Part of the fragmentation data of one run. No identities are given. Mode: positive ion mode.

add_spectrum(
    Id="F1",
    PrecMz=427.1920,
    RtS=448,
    mz=[153.065, 158.964, 160.115, 210.158, 211.974, 240.924, 267.995, 270.939, 272.997, 287.182, 296.207, 305.155, 311.278, 314.145, 339.774, 366.668, 390.103, 399.097, 407.767, 417.913, 424.293, 425.105, 425.261],
    rel_int=[846, 654, 711, 673, 615, 922, 346, 500, 192, 999, 807, 942, 788, 692, 346, 711, 577, 557, 96, 846, 365, 211, 634]
)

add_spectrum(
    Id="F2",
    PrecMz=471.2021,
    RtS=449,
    mz=[116.050, 172.117, 173.922, 200.060, 200.866, 209.017, 267.969, 270.023, 343.069, 385.197, 395.166, 409.167, 418.711, 430.512, 469.318, 469.379, 469.456],
    rel_int=[351, 999, 223, 276, 436, 446, 319, 117, 287, 393, 414, 425, 393, 53, 393, 202, 234]
)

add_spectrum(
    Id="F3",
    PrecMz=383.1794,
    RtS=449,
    mz=[154.084, 184.109, 184.896, 203.098, 220.993, 227.208, 234.846, 254.111, 381.250],
    rel_int=[956, 608, 891, 673, 586, 956, 869, 738, 999]
)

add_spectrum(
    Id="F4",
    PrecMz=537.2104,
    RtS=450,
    mz=[140.026, 144.855, 145.028, 145.061, 169.950, 211.994, 236.073, 241.229, 299.844, 304.053, 321.111, 322.653, 323.265, 343.799, 353.914, 369.207, 371.197, 372.198, 379.941, 398.130, 460.234, 506.314, 506.659, 519.312, 520.819, 531.892, 533.831, 535.556],
    rel_int=[890, 671, 718, 780, 624, 640, 749, 780, 734, 656, 609, 624, 734, 765, 640, 999, 656, 702, 609, 656, 656, 765, 640, 609, 827, 624, 624, 718]
)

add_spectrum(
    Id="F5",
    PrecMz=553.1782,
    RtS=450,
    mz=[117.958, 148.073, 184.890, 213.012, 235.135, 277.156, 281.052, 283.259, 283.296, 291.940, 307.342, 308.134, 377.222, 379.219, 386.192, 424.403, 456.225, 477.480, 479.260, 481.258, 482.271, 543.266, 550.623, 550.976, 551.257, 551.350, 551.419, 551.639],
    rel_int=[454, 414, 394, 252, 343, 161, 373, 293, 303, 293, 232, 262, 282, 282, 353, 323, 252, 111, 262, 404, 585, 252, 999, 242, 161, 333, 504, 484]
)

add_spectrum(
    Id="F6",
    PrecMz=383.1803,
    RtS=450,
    mz=[184.855, 184.887, 184.928, 201.170, 260.859, 268.145, 285.955, 292.168, 299.345, 380.309],
    rel_int=[826, 672, 711, 711, 596, 999, 96, 96, 557, 557]
)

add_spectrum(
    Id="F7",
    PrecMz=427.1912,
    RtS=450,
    mz=[162.917, 174.097, 175.985, 193.001, 195.859, 204.979, 234.297, 238.753, 290.018, 311.299, 334.151, 371.174, 385.153, 387.249, 420.888, 424.476],
    rel_int=[63, 582, 746, 177, 367, 430, 468, 468, 63, 999, 468, 392, 367, 354, 164, 506]
)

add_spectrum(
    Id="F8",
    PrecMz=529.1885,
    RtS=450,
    mz=[105.002, 133.034, 143.012, 184.895, 185.155, 228.963, 283.259, 325.089, 329.236, 339.165, 353.098, 381.817, 392.326, 419.187, 430.220, 449.529, 475.212, 483.351, 484.380, 484.494, 487.315, 490.854, 497.299, 503.215, 515.930, 520.070, 527.330, 527.604],
    rel_int=[768, 803, 749, 892, 607, 643, 517, 500, 464, 678, 999, 785, 643, 732, 643, 428, 410, 393, 678, 535, 589, 625, 553, 535, 607, 643, 464, 714]
)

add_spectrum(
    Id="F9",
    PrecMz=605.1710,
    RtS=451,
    mz=[159.112, 221.075, 225.889, 236.177, 263.989, 265.142, 265.959, 269.156, 322.718, 363.218, 363.746, 382.174, 402.822, 406.132, 408.309, 410.173, 458.331, 492.292, 516.097, 537.394, 538.402, 539.393, 543.647, 553.871, 600.028, 602.487, 603.393, 603.464],
    rel_int=[203, 167, 142, 228, 188, 177, 142, 203, 152, 167, 259, 218, 162, 183, 203, 203, 183, 249, 183, 999, 350, 304, 188, 350, 249, 162, 183, 167]
)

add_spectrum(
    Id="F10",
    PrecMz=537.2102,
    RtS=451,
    mz=[129.984, 165.186, 174.037, 193.028, 204.148, 212.785, 292.085, 321.888, 324.353, 345.683, 360.749, 369.206, 370.219, 371.189, 390.864, 407.850, 408.176, 411.960, 414.298, 446.911, 458.706, 465.263, 469.333, 493.604, 501.684, 513.937, 522.559, 530.393],
    rel_int=[386, 396, 475, 514, 366, 346, 356, 505, 376, 376, 544, 999, 455, 455, 396, 346, 475, 346, 336, 346, 356, 465, 356, 495, 415, 376, 435, 445]
)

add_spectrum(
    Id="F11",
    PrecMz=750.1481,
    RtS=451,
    mz=[184.890, 270.207, 320.864, 333.071, 368.895, 387.225, 393.098, 422.837, 441.295, 489.179, 505.190, 506.192, 537.405, 539.223, 624.670, 627.439, 659.617, 670.921, 674.369, 693.347, 694.339, 709.251, 709.376, 709.740, 710.383, 711.187, 711.376, 712.379],
    rel_int=[75, 83, 104, 79, 92, 96, 75, 90, 75, 75, 114, 110, 92, 79, 77, 81, 85, 87, 83, 169, 83, 79, 999, 79, 478, 87, 423, 191]
)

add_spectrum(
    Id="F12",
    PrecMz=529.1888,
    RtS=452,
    mz=[95.087, 104.912, 158.966, 210.995, 242.851, 252.982, 282.271, 297.039, 315.150, 324.317, 357.185, 362.941, 365.109, 385.156, 430.326, 433.855, 451.006, 469.808, 475.194, 482.379, 490.513, 492.782, 510.950, 526.276, 527.292, 527.323, 527.370, 527.598],
    rel_int=[961, 641, 792, 924, 603, 849, 490, 585, 132, 547, 226, 226, 509, 622, 528, 679, 660, 961, 565, 471, 717, 961, 792, 547, 999, 735, 622, 245]
)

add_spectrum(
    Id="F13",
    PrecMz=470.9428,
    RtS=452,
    mz=[116.050, 118.973, 129.989, 133.986, 169.014, 171.919, 172.114, 181.111, 182.887, 211.102, 230.966, 231.084, 281.038, 286.042, 383.053, 385.296, 408.172, 409.149, 438.419, 447.732, 461.254, 468.467, 469.191, 469.282],
    rel_int=[999, 343, 416, 427, 541, 385, 395, 52, 239, 416, 489, 458, 427, 250, 166, 416, 375, 427, 187, 166, 520, 385, 458, 260]
)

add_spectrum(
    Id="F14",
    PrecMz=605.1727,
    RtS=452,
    mz=[184.890, 213.116, 223.142, 241.148, 247.006, 251.143, 307.205, 329.123, 348.144, 381.139, 383.194, 387.327, 392.049, 402.945, 403.893, 470.334, 490.297, 503.335, 507.321, 537.398, 538.390, 540.402, 544.393, 555.830, 585.456, 589.876, 602.403, 603.408],
    rel_int=[372, 262, 305, 330, 313, 245, 254, 322, 220, 262, 229, 406, 271, 296, 322, 372, 254, 322, 305, 999, 254, 254, 423, 322, 262, 415, 305, 863]
)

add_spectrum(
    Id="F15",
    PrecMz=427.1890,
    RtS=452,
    mz=[99.851, 151.152, 173.129, 174.126, 184.890, 243.739, 285.049, 298.147, 311.288, 323.125, 393.292, 425.197, 425.247],
    rel_int=[588, 999, 842, 999, 685, 98, 783, 470, 705, 862, 548, 529, 881]
)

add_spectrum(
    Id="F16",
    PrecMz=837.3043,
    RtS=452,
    mz=[134.997, 158.966, 226.940, 227.959, 243.938, 252.872, 253.156, 273.822, 304.970, 319.134, 320.237, 323.257, 325.117, 347.172, 362.918, 430.909, 435.922, 439.136, 508.694, 537.403, 539.362, 573.369, 579.332, 723.062, 735.704, 740.909, 789.609, 835.532],
    rel_int=[876, 979, 734, 571, 958, 876, 693, 774, 611, 999, 835, 897, 734, 632, 856, 876, 734, 815, 937, 876, 856, 774, 754, 835, 795, 591, 673, 673]
)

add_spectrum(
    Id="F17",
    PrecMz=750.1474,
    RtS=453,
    mz=[177.955, 188.933, 232.138, 255.066, 255.931, 279.230, 315.055, 320.864, 386.180, 387.202, 413.497, 425.707, 522.204, 523.260, 531.175, 587.008, 653.314, 657.115, 663.452, 693.344, 694.338, 695.337, 708.552, 709.374, 710.380, 711.366, 712.395, 748.587],
    rel_int=[194, 249, 170, 166, 158, 158, 194, 162, 158, 158, 170, 174, 166, 201, 170, 158, 261, 166, 166, 659, 363, 466, 174, 999, 600, 541, 407, 170]
)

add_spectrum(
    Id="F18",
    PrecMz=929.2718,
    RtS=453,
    mz=[116.054, 137.016, 162.019, 167.991, 172.111, 217.154, 251.118, 265.962, 300.144, 317.809, 337.872, 379.312, 403.461, 413.189, 413.218, 413.808, 415.190, 416.188, 417.191, 417.273, 518.069, 535.320, 537.391, 538.386, 538.456, 539.385, 539.690, 618.740],
    rel_int=[235, 191, 244, 199, 386, 166, 191, 191, 171, 166, 175, 171, 203, 183, 166, 171, 837, 512, 309, 191, 179, 215, 999, 398, 235, 171, 183, 191]
)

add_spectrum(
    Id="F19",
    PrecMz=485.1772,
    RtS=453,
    mz=[158.966, 172.120, 185.919, 231.996, 245.754, 256.021, 266.956, 290.109, 301.200, 350.197, 350.872, 367.337, 398.261, 408.136, 426.027, 436.280, 457.343, 482.268],
    rel_int=[540, 740, 719, 460, 520, 719, 440, 680, 999, 600, 959, 839, 100, 919, 880, 760, 400, 839]
)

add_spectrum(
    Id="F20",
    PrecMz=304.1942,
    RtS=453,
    mz=[122.098, 170.955, 182.054, 203.778, 212.235, 214.231, 259.151, 287.161, 291.147, 302.175],
    rel_int=[238, 67, 250, 219, 999, 231, 238, 201, 110, 219]
)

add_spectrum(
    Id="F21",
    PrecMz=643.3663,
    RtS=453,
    mz=[109.976, 121.013, 121.038, 122.014, 128.931, 130.164, 137.009, 154.001, 154.998, 156.997, 171.013, 220.182, 256.240, 263.921, 283.264, 284.268, 298.883, 311.294, 316.140, 373.310, 391.313, 414.319, 447.197, 472.214, 639.376, 640.419, 640.982, 641.339],
    rel_int=[307, 999, 261, 250, 267, 216, 522, 204, 255, 352, 278, 233, 255, 204, 380, 233, 244, 204, 233, 284, 397, 284, 210, 216, 210, 255, 244, 210]
)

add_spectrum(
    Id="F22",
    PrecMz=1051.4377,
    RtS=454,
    mz=[537.394, 538.397, 539.395],
    rel_int=[999, 399, 135]
)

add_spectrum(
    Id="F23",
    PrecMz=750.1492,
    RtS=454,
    mz=[107.088, 158.963, 185.893, 242.954, 251.083, 252.053, 267.988, 299.035, 329.247, 331.143, 336.786, 358.733, 385.145, 387.186, 402.187, 538.392, 655.321, 655.423, 673.409, 693.359, 694.350, 695.347, 696.308, 697.366, 709.380, 710.379, 711.374, 712.384],
    rel_int=[102, 109, 111, 100, 88, 98, 82, 82, 88, 88, 88, 98, 82, 82, 82, 84, 102, 105, 98, 199, 191, 177, 88, 86, 999, 605, 637, 269]
)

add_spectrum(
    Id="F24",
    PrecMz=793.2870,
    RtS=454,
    mz=[135.082, 164.047, 172.115, 177.117, 184.888, 226.951, 227.081, 277.129, 278.140, 292.770, 324.895, 328.914, 334.872, 388.221, 390.743, 404.986, 410.504, 413.141, 423.226, 467.241, 505.173, 537.441, 538.392, 550.779, 613.864, 623.309, 727.453, 756.542],
    rel_int=[530, 560, 545, 802, 651, 666, 681, 590, 696, 500, 515, 469, 590, 575, 727, 742, 469, 666, 560, 605, 727, 696, 999, 621, 545, 590, 500, 530]
)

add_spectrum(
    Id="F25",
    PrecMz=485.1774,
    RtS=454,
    mz=[107.963, 123.125, 129.991, 161.078, 184.884, 204.091, 216.878, 273.168, 311.817, 323.232, 345.717, 363.218, 399.251, 419.288, 478.263, 483.224, 483.351, 483.482],
    rel_int=[999, 836, 999, 714, 754, 815, 571, 815, 856, 877, 795, 469, 591, 612, 469, 795, 489, 571]
)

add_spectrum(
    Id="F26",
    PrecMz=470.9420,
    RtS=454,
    mz=[116.052, 121.095, 159.081, 172.115, 172.222, 173.127, 182.947, 184.895, 197.960, 214.077, 237.982, 245.938, 247.035, 256.792, 259.815, 270.192, 271.240, 274.808, 293.977, 304.161, 347.195, 365.117, 414.360, 425.432, 466.506, 468.425, 469.334, 469.387],
    rel_int=[999, 266, 333, 250, 158, 383, 250, 233, 275, 308, 125, 425, 316, 416, 375, 83, 316, 291, 258, 266, 216, 275, 275, 308, 175, 341, 283, 475]
)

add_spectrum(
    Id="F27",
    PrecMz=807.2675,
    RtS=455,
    mz=[123.039, 183.936, 216.928, 226.953, 242.926, 243.935, 252.875, 265.969, 291.192, 295.155, 323.927, 337.280, 346.805, 364.881, 370.104, 373.224, 382.287, 414.793, 465.062, 471.086, 478.176, 538.392, 538.429, 567.381, 570.847, 605.098, 750.516, 780.431],
    rel_int=[457, 553, 393, 521, 446, 414, 542, 701, 414, 999, 446, 393, 340, 510, 468, 489, 414, 393, 404, 446, 351, 701, 351, 446, 393, 351, 372, 510]
)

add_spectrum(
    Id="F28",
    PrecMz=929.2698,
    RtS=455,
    mz=[135.001, 139.871, 158.963, 172.115, 241.025, 243.069, 271.869, 289.256, 300.127, 308.892, 325.828, 381.299, 413.254, 415.190, 416.195, 417.198, 417.286, 421.137, 537.394, 538.382, 540.426, 569.368, 633.026, 737.693, 819.518, 830.528, 844.570, 927.493],
    rel_int=[335, 348, 253, 626, 247, 247, 303, 278, 259, 247, 253, 253, 266, 999, 322, 600, 240, 285, 809, 285, 266, 303, 266, 266, 259, 303, 297, 247]
)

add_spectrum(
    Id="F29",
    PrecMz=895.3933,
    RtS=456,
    mz=[286.251, 349.252, 351.294, 352.746, 353.101, 381.315, 398.734, 421.231, 430.253, 448.529, 478.737, 537.392, 538.398, 539.399, 892.576],
    rel_int=[42, 51, 48, 44, 46, 48, 41, 49, 42, 42, 43, 999, 386, 162, 40]
)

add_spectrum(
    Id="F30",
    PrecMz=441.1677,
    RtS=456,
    mz=[166.987, 217.110, 244.937, 293.980, 359.239, 360.700, 361.014, 371.158, 401.238, 424.345, 439.312],
    rel_int=[465, 603, 792, 585, 758, 741, 999, 344, 482, 654, 396]
)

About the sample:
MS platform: maXis
Preparation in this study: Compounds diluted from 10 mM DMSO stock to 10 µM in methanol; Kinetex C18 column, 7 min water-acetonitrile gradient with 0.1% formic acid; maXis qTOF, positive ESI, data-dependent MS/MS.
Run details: run type: standard; material: natural product library compound MLS001146603; method: Bruker maXis qTOF, positive ESI, C18 reversed phase LC-MS/MS
Project: NIH Natural Products Library
MassIVE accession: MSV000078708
